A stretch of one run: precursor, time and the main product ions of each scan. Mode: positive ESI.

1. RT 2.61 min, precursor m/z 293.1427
Faint (<10%) | 271.1213, 251.0829, 151.0751, 260.1068, 261.0974, 271.0034, 146.0557, 169.0504, 273.0884, 160.0745, 125.0589, 250.1009, 259.1430, 273.1754, 163.1113, 227.1003, 272.1345, 277.1875, 277.0941, 173.1086, 189.0558
Intense (>50%) | 293.1407

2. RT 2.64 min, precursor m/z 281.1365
Faint (<10%) | 81.0679, 264.1448, 106.0689, 200.0752, 218.0773, 265.1439, 238.1022, 203.1424, 80.0145, 159.0816, 176.0249, 139.0313
Moderate (10-50%) | 263.1339, 225.0883, 211.0742, 279.1302, 226.0967, 181.0464, 132.0503, 237.0763, 268.0824
Intense (>50%) | 281.1362

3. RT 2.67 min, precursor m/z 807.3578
Faint (<10%) | 314.1486, 237.0904, 211.0745, 133.0612, 332.1591
Moderate (10-50%) | 315.1580, 279.1379, 313.1427, 298.1525, 331.1554, 280.1418, 277.1211, 316.1600, 295.1341
Intense (>50%) | 297.1476

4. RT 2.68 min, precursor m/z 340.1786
Faint (<10%) | 163.0734, 338.1856, 312.0986, 321.1628, 166.0874, 311.0925, 307.0817, 120.0502, 313.0928, 133.0811, 298.0951, 153.0823, 155.0670, 325.1022, 205.0302, 263.1437, 151.0717, 310.1124, 303.1552, 151.1144
Moderate (10-50%) | 338.1084
Intense (>50%) | 340.1789

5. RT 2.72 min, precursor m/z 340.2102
Moderate (10-50%) | 102.0655, 163.0741, 177.1093, 90.0575, 295.1017, 338.1996, 80.0486, 155.0972, 267.0978, 146.0906, 124.0766, 178.1150, 111.0676, 222.1344, 131.0698, 191.0407, 325.0787, 323.1404, 135.0829
Intense (>50%) | 89.0537, 133.0819, 338.1083

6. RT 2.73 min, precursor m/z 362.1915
Faint (<10%) | 359.6836, 89.0544, 360.1819, 359.1759, 264.1550, 199.1301, 265.1713, 253.1552, 296.0922, 177.0474, 315.1171, 120.0465, 163.0704, 303.1866, 263.1649, 87.0387, 133.0805, 296.1184, 360.2195, 267.0876, 323.1241
Intense (>50%) | 362.1918

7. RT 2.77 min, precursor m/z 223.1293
Faint (<10%) | 178.0435, 210.0526, 159.0358, 211.0531, 169.0399, 197.1014, 207.0661, 191.9681, 119.0993, 162.0410, 171.0415, 149.0591, 133.0948, 175.0546, 183.0369, 187.0482, 95.0824, 166.0294, 85.0174
Moderate (10-50%) | 192.0415, 201.0488
Intense (>50%) | 223.1299

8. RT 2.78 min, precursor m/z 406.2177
Faint (<10%) | 403.7122, 404.2061, 166.0881, 272.1495, 89.0545, 177.1102, 167.0687, 232.1273, 133.0792, 144.0751, 291.1129, 377.1251, 396.7332, 188.1054, 217.0821, 348.1651, 402.0080, 230.0750, 313.1032, 387.1064, 155.0620
Intense (>50%) | 406.2185

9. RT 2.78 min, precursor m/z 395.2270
Faint (<10%) | 274.1107, 353.2323, 80.0516, 140.1071
Moderate (10-50%) | 166.0869, 144.0749, 393.2182, 177.1112, 210.1162, 263.0824, 393.1236, 245.0678, 221.1378, 199.1266, 240.1026, 385.2390, 177.0891
Intense (>50%) | 133.0860, 211.0936, 188.1038, 89.0545, 393.1889

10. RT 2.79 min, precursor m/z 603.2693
Faint (<10%) | 227.0586, 433.1748
Moderate (10-50%) | 416.1683, 263.0792, 245.0692
Intense (>50%) | 415.1647

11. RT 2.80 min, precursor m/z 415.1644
Faint (<10%) | 177.1104, 413.2112, 210.1151, 264.0809, 246.0793, 247.0717, 243.1494, 283.1792, 209.0435, 221.1395, 124.0767, 225.1138, 232.1264
Moderate (10-50%) | 89.0553, 245.0699, 133.0820, 166.0885, 144.0766, 188.0992, 227.0587
Intense (>50%) | 415.1636, 263.0797

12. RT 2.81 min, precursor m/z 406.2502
Faint (<10%) | 146.0894, 243.1525, 178.1178, 313.0925, 168.1088, 258.1001, 161.0575, 309.1973, 99.0409, 403.7122, 211.0868, 283.1712
Moderate (10-50%) | 102.0650, 221.1381, 199.1226, 124.0738, 80.0491, 97.0612
Intense (>50%) | 89.0547, 133.0824, 177.1101, 155.0973

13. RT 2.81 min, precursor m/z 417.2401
Moderate (10-50%) | 177.1114, 188.0961, 89.0542, 415.1663, 144.0745, 263.0786, 417.2368, 221.1407, 245.0724, 124.0747, 265.1654, 210.1154, 283.1718, 211.0898, 401.1731, 375.1996, 173.0889, 234.1186, 258.0582, 415.0878
Intense (>50%) | 166.0879, 133.0834

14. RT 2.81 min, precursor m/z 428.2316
Faint (<10%) | 426.2209, 425.7317, 425.2222, 417.2465, 239.1215, 177.1124, 188.1038, 264.0789, 426.7270, 232.1267, 383.0586, 133.0864, 417.7281, 279.1233, 344.1469, 102.0642, 346.0697, 181.0756, 229.0977, 232.1499, 240.1539
Intense (>50%) | 428.2297

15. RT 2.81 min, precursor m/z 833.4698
Faint (<10%) | 505.6716, 219.1437, 505.7017, 181.0481, 499.1945, 509.1550, 348.1140, 745.2173, 830.4550, 503.1177, 634.3934, 250.1751, 337.7120, 177.1209, 151.0990, 295.8427, 351.1395, 506.7132, 678.3016, 725.8210, 500.2016
Intense (>50%) | 833.4692

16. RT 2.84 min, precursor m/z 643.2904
Faint (<10%) | 330.1417, 269.1168, 251.1057, 225.0904, 275.1074, 294.1207
Moderate (10-50%) | 329.1385, 312.1312, 293.1168, 253.0853, 297.1483, 279.1384, 212.0779
Intense (>50%) | 311.1278, 211.0742

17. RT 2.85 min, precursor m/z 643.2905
Faint (<10%) | 212.0779, 269.1176, 225.0903, 251.1069, 294.1201
Moderate (10-50%) | 312.1314, 293.1178, 297.1488, 253.0855, 279.1378, 330.1420
Intense (>50%) | 311.1283, 329.1387, 211.0742

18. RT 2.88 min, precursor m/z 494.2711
Faint (<10%) | 313.0917, 491.2627, 185.0798, 491.7589, 89.0547, 169.0482, 483.2789, 492.2716, 144.0754, 295.0827, 210.1180, 483.7885, 133.0827, 188.1033, 484.2836, 166.0854, 145.0474, 276.1608, 152.0408, 186.0863
Moderate (10-50%) | 151.0360
Intense (>50%) | 494.2706

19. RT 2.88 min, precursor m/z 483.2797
Faint (<10%) | 211.1171, 175.0943, 230.1656, 267.1500
Moderate (10-50%) | 166.0879, 221.1342, 232.1297, 210.1196, 199.1267, 481.2428, 254.1422, 87.0429, 155.1000, 481.2725, 480.7517, 265.1640, 276.1581
Intense (>50%) | 133.0824, 89.0556, 144.0751, 177.1090, 188.1023

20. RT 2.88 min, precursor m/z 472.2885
Faint (<10%) | 199.1293, 146.0880, 243.1506, 188.0982, 166.0881, 208.1293, 239.1504, 457.2056, 451.2794, 131.0645
Moderate (10-50%) | 177.1116, 155.0973, 221.1394, 80.0495, 134.0876, 124.0744, 102.0624, 469.2415, 469.7505, 87.0401
Intense (>50%) | 133.0826, 89.0542

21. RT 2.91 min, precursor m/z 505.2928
Moderate (10-50%) | 221.1360, 144.0734, 254.1492, 313.0567, 233.0779, 90.0565, 293.1624, 505.2964, 295.0507, 134.0939, 263.1512, 199.1250, 295.1547, 265.1747, 285.0676
Intense (>50%) | 133.0819, 89.0547, 166.0876, 177.1115, 188.1013, 210.1169, 232.1267

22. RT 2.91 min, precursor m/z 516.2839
Faint (<10%) | 307.1521, 514.2766, 513.2744, 513.7808, 133.0830, 188.1034, 210.1159, 211.1666, 166.0918, 514.7798, 308.1673, 309.1602, 193.1537, 89.0543, 144.0739, 364.1731, 237.1130, 506.2949, 413.2008, 303.1125, 514.2172
Intense (>50%) | 516.2838

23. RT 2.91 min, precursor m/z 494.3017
Moderate (10-50%) | 155.0965, 283.1674, 124.0776, 285.0617, 283.0821, 221.1374, 87.0385, 199.1237, 319.1049, 281.1355, 169.0455, 267.0467, 337.1411, 175.0981, 302.0982, 459.1333
Intense (>50%) | 301.0958, 89.0547, 303.0324, 177.1090, 230.0701, 133.0836

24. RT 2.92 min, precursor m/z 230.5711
Faint (<10%) | 145.0146, 212.1023
Moderate (10-50%) | 197.0103, 215.0214, 178.9999, 149.0561, 207.0521, 106.0332, 160.9892, 150.0617, 225.0635, 163.0273, 181.0366
Intense (>50%) | 105.0288

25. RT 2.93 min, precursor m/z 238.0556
Faint (<10%) | 150.0621, 229.0990, 194.9805, 220.9859, 131.0841, 203.1398, 180.0069, 96.9516, 127.0981, 159.0774, 211.0887, 219.1000, 193.9729, 220.1136
Moderate (10-50%) | 212.9799, 182.9761, 106.0350, 163.0763, 200.9836
Intense (>50%) | 105.0292, 149.0566

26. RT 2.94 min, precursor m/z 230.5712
Faint (<10%) | 145.0143, 106.0331
Moderate (10-50%) | 215.0219, 197.0098, 207.0511, 149.0567, 181.0371, 163.0252, 150.0592, 178.9993, 225.0637, 160.9890
Intense (>50%) | 105.0293

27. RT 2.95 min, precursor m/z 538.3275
Faint (<10%) | 283.0979, 325.1970
Moderate (10-50%) | 230.0694, 124.0781, 199.1263, 102.0640, 535.2834, 146.0919, 477.2579, 243.1551, 164.1033, 221.1392, 520.1436, 527.2979, 536.2924, 211.0723, 80.0489, 265.1606, 382.1001
Intense (>50%) | 133.0841, 89.0548, 177.1094

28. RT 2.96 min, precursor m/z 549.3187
Faint (<10%) | 133.0828, 232.1332, 166.0890
Moderate (10-50%) | 338.1079, 233.0787
Intense (>50%) | 337.1040

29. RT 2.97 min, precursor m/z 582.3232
Faint (<10%) | 579.3130, 579.8413, 133.0820, 571.8334, 580.3442, 177.1116, 571.3304, 267.1544, 337.1097, 89.0537, 102.0684, 254.1378, 572.3347, 351.2155, 565.1701, 177.0908, 221.1381, 188.0992, 365.1360, 235.0934, 421.2083
Intense (>50%) | 582.3217

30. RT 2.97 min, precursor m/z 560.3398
Faint (<10%) | 353.0844, 251.1545, 178.0833, 265.1684
Moderate (10-50%) | 89.0541, 177.1080, 351.1781, 233.0805, 221.1388, 199.1226, 155.0936, 175.0941, 124.0808, 102.0635, 146.0912, 351.2145, 168.1056, 557.7975, 243.1500, 557.2970
Intense (>50%) | 133.0830, 337.1046

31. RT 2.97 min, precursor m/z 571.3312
Moderate (10-50%) | 177.1110, 232.1263, 184.0742, 285.0648, 188.1018, 87.0381, 337.1050, 254.1416, 276.1546, 571.3348, 569.1875, 233.0797, 298.1651, 569.2621, 569.3322, 366.1425
Intense (>50%) | 365.1337, 89.0544, 133.0817, 144.0715, 210.1149, 166.0893

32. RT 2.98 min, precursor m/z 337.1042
Faint (<10%) | 178.0596, 196.0746, 258.1252, 187.0706, 335.1142
Moderate (10-50%) | 335.1832
Intense (>50%) | 337.1053

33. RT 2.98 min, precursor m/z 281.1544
Faint (<10%) | 173.0958, 121.0608, 209.0651, 188.1109, 274.1035, 143.1005, 169.0846, 233.1215, 159.1194, 109.0910, 183.1036, 93.0670, 163.0294
Moderate (10-50%) | 161.0941, 134.0667, 108.0498, 145.0612
Intense (>50%) | 133.0616, 107.0468, 281.1561, 187.1124, 147.0789

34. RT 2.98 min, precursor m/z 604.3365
Faint (<10%) | 601.3272, 602.3290, 601.8607, 337.1043, 166.0929, 133.0826, 593.3438, 594.3478, 601.8144, 303.0373, 144.0765, 254.1403, 289.1431, 278.1361, 232.1282, 309.1931, 276.1524, 383.1426, 188.1050, 593.8428, 233.0782
Intense (>50%) | 604.3364

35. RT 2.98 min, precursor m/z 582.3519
Faint (<10%) | 339.1548
Moderate (10-50%) | 337.1038, 199.1240, 221.1347, 124.0785, 265.1430, 243.1625, 571.3277, 239.1400, 102.0604, 175.0944, 146.0913, 188.1035, 580.3574, 579.3237, 117.0849, 159.1034, 210.1196, 373.1279
Intense (>50%) | 133.0834, 89.0543, 177.1108

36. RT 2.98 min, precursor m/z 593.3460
Moderate (10-50%) | 277.1056, 210.1219, 166.0863, 177.1106, 337.1060, 89.0562, 188.1030, 351.1830, 232.1293, 221.1380, 590.3103, 590.8292, 421.1548, 351.2187, 283.1725, 254.1444, 295.6896, 572.3010, 178.1158, 589.8046
Intense (>50%) | 133.0830, 144.0739

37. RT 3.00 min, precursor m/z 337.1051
Faint (<10%) | 267.0597, 306.1310, 178.0616, 230.1149, 183.1154, 270.1770, 299.1310, 223.1573, 153.0884, 84.0846, 255.1334, 192.9903, 219.1019, 158.0410
Moderate (10-50%) | 335.1825
Intense (>50%) | 337.1049

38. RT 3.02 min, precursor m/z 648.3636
Faint (<10%) | 338.1049, 645.8887, 89.0548, 646.3618, 265.1585, 199.1253, 339.1545, 275.1324, 221.1365, 335.0905, 335.1831, 646.2961, 339.1169, 391.2313, 333.1611, 309.1822
Moderate (10-50%) | 133.0832
Intense (>50%) | 648.3605, 337.1055

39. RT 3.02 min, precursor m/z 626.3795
Faint (<10%) | 622.0331, 89.0549, 133.0805, 623.8616, 243.1494, 624.3694, 545.2275
Moderate (10-50%) | 624.0365, 177.1101
Intense (>50%) | 623.0314

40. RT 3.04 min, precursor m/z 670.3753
Faint (<10%) | 659.3794, 177.1084, 89.0538, 211.0648, 254.1449, 659.8965, 505.2309, 668.2972, 637.8846, 311.1294, 522.3281, 537.2938, 635.2269, 164.1089, 221.1411, 397.2437, 574.2204
Moderate (10-50%) | 668.4019, 667.9005, 667.3611, 133.0854
Intense (>50%) | 670.3748

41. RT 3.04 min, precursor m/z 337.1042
Faint (<10%) | 335.1884, 335.1540, 335.1003, 187.1248, 295.1551, 321.1939, 106.0188, 97.0221, 156.0801, 290.1415, 123.0574, 330.7503, 178.9982, 221.0493, 160.0887, 247.1036, 297.0375, 317.0663, 127.1088, 232.0026, 299.1083
Intense (>50%) | 337.1046

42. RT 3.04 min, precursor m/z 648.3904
Faint (<10%) | 133.0836, 89.0533, 177.1168, 339.1638, 335.1747, 221.1363, 436.2485, 87.0432, 464.8087, 392.2262, 317.2065
Moderate (10-50%) | 338.1106, 335.0957
Intense (>50%) | 337.1053

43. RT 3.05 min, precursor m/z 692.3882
Faint (<10%) | 351.2105, 155.0963, 133.0829, 365.2333, 574.3112, 379.2151, 337.1121, 429.2685, 689.3049, 79.0485, 315.8537, 635.2658, 363.1177, 381.1901, 681.9360, 291.1646
Moderate (10-50%) | 89.0553, 690.4094, 689.9021, 177.1140, 689.3895
Intense (>50%) | 692.3858

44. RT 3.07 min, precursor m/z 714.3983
Faint (<10%) | 283.1512, 711.9304, 155.1034, 195.1010, 243.1479, 545.5844, 698.8949, 385.2011, 516.3163, 410.1782, 647.0316, 295.0646, 635.8857, 244.1604, 282.1891
Moderate (10-50%) | 177.1088, 275.1209, 133.0846, 273.1452, 711.4058, 297.0375
Intense (>50%) | 714.4056

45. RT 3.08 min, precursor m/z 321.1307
Faint (<10%) | 319.1472, 183.1017, 163.0763, 154.0315, 155.0364, 182.9755, 147.0878, 152.0622, 303.0849, 317.0835, 99.0495, 197.0700, 278.1195, 123.0819, 139.1431, 167.1019, 209.0724, 265.9876, 273.1246, 285.1028
Moderate (10-50%) | 319.1161
Intense (>50%) | 321.1311

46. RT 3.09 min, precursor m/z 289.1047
Faint (<10%) | 127.1112, 253.0743, 210.1331, 246.1962, 156.1124, 269.0946, 181.0329, 181.1189, 215.1279, 160.0781, 232.0945, 149.0820, 231.0181, 113.0588, 185.0778, 256.1609, 151.0381, 233.0626, 141.0719, 148.0427
Moderate (10-50%) | 231.0628
Intense (>50%) | 289.1045

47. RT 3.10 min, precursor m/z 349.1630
Faint (<10%) | 239.7526, 179.0339, 190.0790, 293.2087, 304.1977, 202.0253, 329.0551, 347.2300, 131.0809, 306.1888, 215.0089, 235.2133, 265.2725, 295.1532, 151.0996, 229.0728, 273.0977, 310.1208, 332.1904, 272.0835
Moderate (10-50%) | 347.1876
Intense (>50%) | 349.1622

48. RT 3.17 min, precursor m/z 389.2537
Faint (<10%) | 149.0418, 376.1944, 283.1208, 102.0617, 145.0074, 331.1754, 274.2260, 288.1851, 325.0866, 339.0957, 193.0903, 296.0864, 387.2351, 128.0599, 387.1611, 161.0602, 255.1749, 308.0981, 209.0786, 283.0741, 333.1767
Intense (>50%) | 389.2533

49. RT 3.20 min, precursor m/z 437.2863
Faint (<10%) | 419.2465, 127.0340, 168.0594, 421.2224, 288.9418, 333.1114, 287.0506, 215.1783, 417.1255, 409.2413, 417.2420, 209.0804, 124.0285, 418.2500, 225.1119, 99.0421, 169.1016, 291.0994, 314.1287, 379.3059
Moderate (10-50%) | 435.2428
Intense (>50%) | 437.2847

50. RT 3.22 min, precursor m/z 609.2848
Moderate (10-50%) | 239.0719, 574.2590, 519.2153, 527.2226, 607.2628, 283.0945, 265.0874, 501.2054, 556.2571, 609.2793, 607.3122, 591.2771, 555.2590, 562.2389, 590.2498, 517.1939, 209.0930
Intense (>50%) | 573.2699, 589.2579, 545.2343, 561.2264, 563.2399

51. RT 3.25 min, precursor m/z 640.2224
Faint (<10%) | 311.1286, 211.0773, 487.1559, 339.1076
Moderate (10-50%) | 485.6643, 334.1126, 486.1640, 331.1027, 332.1003
Intense (>50%) | 333.1100, 330.1021, 485.1616

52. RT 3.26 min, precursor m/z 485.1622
Faint (<10%) | 211.0745, 339.1018, 367.0829, 261.1096
Moderate (10-50%) | 332.0972, 485.1643, 331.1034
Intense (>50%) | 330.1007

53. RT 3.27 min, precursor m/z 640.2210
Faint (<10%) | 486.1456, 637.3738, 291.0987, 191.0664, 487.1490, 569.2273, 181.0447, 265.1432, 275.1066, 335.1212
Moderate (10-50%) | 485.6613, 485.1648, 334.1126, 211.0780, 332.1090, 621.2483, 325.1958, 411.1625, 337.1161, 417.1476
Intense (>50%) | 333.1096, 330.1000

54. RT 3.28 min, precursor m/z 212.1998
Faint (<10%) | 136.1165, 176.1467, 81.0641, 95.0816, 93.0685, 109.0979, 153.1235, 155.1370, 119.0807, 123.1113, 107.0811, 162.0790
Moderate (10-50%) | 135.1139, 175.1448, 133.1007, 193.1552, 105.0305, 141.0871, 150.0611, 99.0407
Intense (>50%) | 212.1998, 149.0578

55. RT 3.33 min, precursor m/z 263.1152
Faint (<10%) | 259.1317
Moderate (10-50%) | 263.1157
Intense (>50%) | 261.1092

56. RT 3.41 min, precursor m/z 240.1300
Faint (<10%) | 164.0767
Moderate (10-50%) | 105.0294, 117.0875
Intense (>50%) | 163.0731

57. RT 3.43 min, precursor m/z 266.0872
Moderate (10-50%) | 163.0731, 264.1149, 121.0974, 127.1083, 207.1431, 235.0041, 252.9480, 264.1642, 180.0628, 221.0179, 251.0129, 133.1104, 208.0559, 82.0285, 161.0554, 221.0642, 213.9923, 193.1204, 241.7592
Intense (>50%) | 105.0254, 253.0177, 212.9786

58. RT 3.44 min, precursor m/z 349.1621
Faint (<10%) | 215.0919, 231.1099, 233.0811, 324.0441, 125.0992, 218.0885, 347.1494, 244.0804, 137.0229, 151.0932, 222.1466, 123.0783, 213.1366, 281.0594, 311.2410, 207.0614, 213.1996, 327.0869, 331.2573
Moderate (10-50%) | 181.0467, 347.1873
Intense (>50%) | 349.1663

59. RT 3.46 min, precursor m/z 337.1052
Faint (<10%) | 335.1715, 226.0712, 335.1474, 233.1120, 261.1545, 220.1016, 237.1068, 320.2428, 287.1146, 328.0659, 317.2503, 291.1078, 323.6758, 163.0856, 235.0064, 322.2303, 153.0811, 175.1109, 317.1784, 219.0866
Moderate (10-50%) | 335.2188
Intense (>50%) | 337.1046

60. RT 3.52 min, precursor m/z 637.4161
Faint (<10%) | 635.3824, 309.2029, 603.2507, 323.1801, 323.1392, 585.2256, 622.4092, 224.1575, 403.1773, 211.0646, 574.2212, 546.1407, 496.2014, 347.2007, 391.2103, 635.3008, 273.0843, 291.0974, 307.1906, 345.1985, 421.7106
Intense (>50%) | 637.4115

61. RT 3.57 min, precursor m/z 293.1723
Moderate (10-50%) | 235.1320, 151.1068, 99.0719, 177.1276, 111.0773, 277.2155, 189.1114, 223.1374, 93.0648, 165.0906, 277.1737, 145.0979, 275.2047, 187.1130, 109.0978, 221.1526, 236.1297, 193.0929, 81.0645, 141.0497
Intense (>50%) | 293.1754, 123.0375

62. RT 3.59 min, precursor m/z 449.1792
Faint (<10%) | 133.0609, 429.2464, 293.1313, 209.0796, 393.2201, 432.6996, 209.1141, 307.1387, 333.1110, 403.2938, 387.2003, 294.1999, 402.1476, 213.1801, 264.1555, 225.1489, 247.0781, 342.1668, 117.0830, 177.1630
Moderate (10-50%) | 447.2705
Intense (>50%) | 449.1776

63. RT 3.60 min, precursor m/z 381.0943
Faint (<10%) | 379.2128, 183.1184, 201.1648, 364.2953, 135.1076, 373.6937, 304.1758, 363.2592, 163.0714, 273.1246, 264.0511, 284.1838, 217.1596, 121.0609, 133.0944, 193.0811, 249.1526, 344.2402, 223.1615, 280.0716
Moderate (10-50%) | 233.0760
Intense (>50%) | 381.0937

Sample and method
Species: Homo sapiens
Instrument: maXis
Material: skin
Clinical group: healthy
Study: DrugMetabolism
